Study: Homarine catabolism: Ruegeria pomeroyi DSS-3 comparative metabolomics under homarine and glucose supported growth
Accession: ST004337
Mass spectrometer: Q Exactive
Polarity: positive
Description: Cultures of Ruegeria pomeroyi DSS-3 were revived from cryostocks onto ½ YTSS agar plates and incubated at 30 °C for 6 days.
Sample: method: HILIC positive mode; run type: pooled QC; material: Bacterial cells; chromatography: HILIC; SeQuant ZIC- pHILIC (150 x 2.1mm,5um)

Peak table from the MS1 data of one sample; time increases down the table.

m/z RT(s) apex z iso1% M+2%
80.0501 1178 5.8e4 - - -
100.0761 1182 8.3e4 - - -
60.0581 1183 6.7e4 - - -
102.0917 1184 4.4e4 - - -
80.0500 1185 5.7e4 - - -
102.1281 1185 5.5e4 - - -
100.0761 1185 8.2e4 - - -
60.0581 1186 7.1e4 - - -
111.0686 1187 6.2e4 - - -
60.0581 1188 7.0e4 - - -
100.0761 1191 8.3e4 - - -
101.0713 1192 9.4e4 - - -
148.0604 1192 7.9e4 - - -
141.1134 1192 7.0e4 - - -
117.1137 1192 6.7e4 - - -
69.0454 1192 4.3e4 - - -
85.0766 1192 4.0e4 - - -
73.0767 1192 3.3e4 - - -
153.0904 1192 3.3e4 - - -
76.0763 1192 2.2e4 - - -
102.0665 1192 1.9e4 - - -
117.0661 1192 1.8e4 - - -
60.0581 1195 7.1e4 - - -
111.0686 1195 6.5e4 - - -
60.0581 1197 6.8e4 - - -
111.0686 1198 6.2e4 - - -
77.0426 1199 6.2e4 - - -
140.0211 1200 2.9e4 - - -
60.0581 1203 7.6e4 - - -
141.1133 1208 4.1e4 - - -
100.0761 1214 7.9e4 - - -
111.0686 1217 6.0e4 1 8 -
60.0581 1218 7.2e4 - - -
141.1133 1219 3.8e4 - - -
64.0165 1223 4.5e4 - - -
61.0421 1223 1.8e4 - - -
80.0501 1225 6.1e4 - - -
100.0761 1225 8.0e4 - - -
122.5472 1227 2.0e4 - - -
60.0581 1227 8.5e4 - - -
